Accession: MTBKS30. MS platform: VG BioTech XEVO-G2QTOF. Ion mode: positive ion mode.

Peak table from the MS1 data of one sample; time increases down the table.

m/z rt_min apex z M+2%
149.019 10.03 2.2e2 - -
149.930 10.03 2.2e2 - -
114.016 10.03 1.2e2 - -
182.961 10.04 1.9e2 - -
186.978 10.05 4.0e2 - -
279.230 10.05 2.6e2 - -
140.999 10.05 1.3e2 - -
132.530 10.05 1.2e2 - -
91.503 10.05 2.3e2 - -
190.954 10.05 2.1e2 - -
195.992 10.05 1.2e2 - -
279.153 10.05 1.2e2 - -
449.114 10.05 1.7e2 - -
158.962 10.05 1.6e2 - -
143.957 10.06 1.7e2 - -
91.507 10.06 1.7e2 - -
101.071 10.06 1.5e2 - -
176.089 10.06 1.4e2 - -
223.991 10.06 3.1e2 - -
140.994 10.06 2.8e2 - -
281.248 10.06 1.4e2 - -
85.075 10.06 1.3e2 - -
178.990 10.06 1.1e2 - -
112.518 10.07 3.8e2 - -
255.232 10.07 2.3e2 - -
256.913 10.07 2.1e2 - -
178.995 10.07 1.3e2 - -
165.985 10.07 1.2e2 - -
223.987 10.07 3.2e2 - -
130.049 10.08 2.5e2 - -
182.960 10.08 1.9e2 - -
160.095 10.08 1.4e2 - -
94.044 10.08 2.0e2 - -
176.092 10.08 1.4e2 - -
190.957 10.09 1.8e2 - -
160.980 10.09 1.1e2 - -
149.929 10.09 1.1e2 - -
90.502 10.09 3.5e2 - -
141.983 10.09 3.4e2 - -
279.161 10.09 2.2e2 - -
355.102 10.09 2.1e2 - -
317.111 10.09 1.8e2 - -
142.122 10.09 4.3e2 - -
106.083 10.09 1.3e2 - -
251.138 10.09 1.2e2 - -
142.987 10.09 1.2e2 - -
131.534 10.10 2.6e2 - -
156.992 10.10 2.2e2 - -
227.200 10.10 1.4e2 - -
449.101 10.10 1.3e2 - -
279.155 10.10 2.5e2 - -
317.119 10.10 2.3e2 - -
186.980 10.11 3.5e2 - -
148.061 10.11 2.7e2 - -
102.127 10.11 1.5e2 - -
195.991 10.11 1.5e2 - -
449.112 10.11 1.2e2 - -
150.025 10.12 1.2e2 - -
160.099 10.12 1.9e2 - -
297.239 10.12 1.4e2 - -
112.519 10.13 3.2e2 - -
186.984 10.13 2.5e2 - -
355.111 10.13 1.4e2 - -
114.016 10.13 1.2e2 - -
142.122 10.13 3.8e2 - -
354.410 10.13 1.4e2 - -
255.231 10.13 1.3e2 - -
143.955 10.13 1.2e2 - -
151.039 10.14 1.7e2 - -
89.008 10.14 1.2e2 - -
281.248 10.14 1.7e2 - -
279.234 10.14 1.3e2 - -
158.962 10.14 1.3e2 - -
190.957 10.15 1.8e2 - -
449.115 10.18 1.7e2 - -
355.104 10.18 1.6e2 - -
160.981 10.18 1.2e2 - -
176.090 10.19 2.3e2 - -
182.959 10.19 1.9e2 - -
85.076 10.19 1.8e2 - -
223.991 10.19 2.2e2 - -
226.178 10.19 1.2e2 - -
207.157 10.20 1.3e2 - -
91.502 10.20 2.2e2 - -
279.229 10.20 1.7e2 - -
132.530 10.20 1.3e2 - -
142.992 10.21 1.2e2 - -
176.094 10.21 1.9e2 - -
130.047 10.21 1.7e2 - -
223.986 10.21 3.2e2 - -
101.072 10.21 1.4e2 - -
148.063 10.22 1.5e2 - -
128.105 10.23 1.8e2 - -
106.084 10.23 1.4e2 - -
149.987 10.23 1.2e2 - -
186.981 10.23 2.7e2 - -
140.997 10.23 2.0e2 - -
449.106 10.24 2.2e2 - -
110.020 10.24 1.9e2 - -
381.081 10.24 1.4e2 - -
147.930 10.24 2.2e2 - -
186.986 10.25 2.9e2 - -
151.034 10.25 1.8e2 - -
142.119 10.25 1.5e2 - -
132.531 10.25 1.3e2 - -
355.109 10.25 1.8e2 - -
284.909 10.25 2.4e2 - -
156.992 10.25 1.9e2 - -
114.020 10.26 1.5e2 - -
85.075 10.26 1.5e2 - -
158.002 10.27 1.3e2 - -
188.958 10.27 2.1e2 - -
195.989 10.27 1.2e2 - -
90.508 10.28 2.8e2 - -
354.405 10.29 1.2e2 - -
141.980 10.29 2.3e2 - -
381.082 10.29 1.7e2 - -
112.521 10.29 1.6e2 - -
195.994 10.29 1.5e2 - -
142.988 10.29 1.3e2 - -
142.119 10.29 3.5e2 - -
91.506 10.29 2.2e2 - -
128.103 10.29 1.6e2 - -
114.017 10.30 1.2e2 - -
140.994 10.30 2.8e2 - -
158.112 10.30 1.6e2 - -
190.956 10.31 2.1e2 - -
449.111 10.31 1.4e2 - -
241.219 10.31 1.1e2 - -
267.269 10.31 1.2e2 - -
449.096 10.31 1.1e2 - -
279.233 10.31 1.1e2 - -
223.988 10.31 3.8e2 - -
240.157 10.31 1.1e2 - -
99.510 10.32 1.3e2 - -
91.503 10.32 2.4e2 - -
268.079 10.32 1.7e2 - -
160.097 10.35 1.7e2 - -
91.007 10.35 1.4e2 - -
113.016 10.35 3.5e2 - -
163.036 10.35 3.3e2 - -
130.052 10.35 2.3e2 - -
355.105 10.35 2.1e2 - -
148.061 10.35 2.0e2 - -
151.036 10.35 1.4e2 - -
188.962 10.35 1.4e2 - -
256.910 10.35 1.1e2 - -
147.930 10.36 1.7e2 - -
101.070 10.36 1.5e2 - -
267.273 10.36 1.2e2 - -
220.540 10.37 1.6e2 - -
281.251 10.37 1.2e2 - -
190.958 10.37 1.9e2 - -
225.167 10.37 1.4e2 - -
255.234 10.37 1.7e2 - -
101.072 10.38 1.1e2 - -
284.914 10.38 1.7e2 - -
149.931 10.39 2.0e2 - -
128.105 10.39 1.6e2 - -
182.966 10.39 1.5e2 - -
110.020 10.39 1.4e2 - -
297.242 10.40 1.9e2 - -
225.196 10.40 1.5e2 - -
163.042 10.40 3.3e2 - -
141.983 10.40 2.6e2 - -
286.907 10.40 1.8e2 - -
279.230 10.40 1.6e2 - -
381.081 10.41 1.7e2 - -
142.122 10.41 4.0e2 - -
281.247 10.42 1.6e2 - -
279.235 10.42 1.4e2 - -
176.092 10.43 1.2e2 - -
267.269 10.43 1.8e2 - -
156.989 10.43 2.2e2 - -
284.277 10.43 1.2e2 - -
354.406 10.43 1.2e2 - -
255.235 10.44 2.0e2 - -
171.152 10.44 1.4e2 - -
142.989 10.44 1.1e2 - -
449.107 10.44 2.0e2 - -
267.263 10.45 2.6e2 - -
186.982 10.45 3.6e2 - -
113.016 10.45 3.4e2 - -
224.160 10.45 1.9e2 - -
284.264 10.45 1.5e2 - -
99.512 10.45 1.2e2 - -
279.226 10.46 1.4e2 - -
158.962 10.46 1.2e2 - -
223.990 10.47 3.5e2 - -
301.215 10.47 3.3e2 - -
147.929 10.47 1.8e2 - -
301.219 10.47 2.9e2 - -
148.060 10.47 2.6e2 - -
110.020 10.47 1.4e2 - -
132.533 10.48 1.2e2 - -
355.105 10.48 1.5e2 - -
91.503 10.49 3.2e2 - -
171.144 10.49 1.3e2 - -
173.131 10.49 3.0e2 - -
284.914 10.49 2.2e2 - -
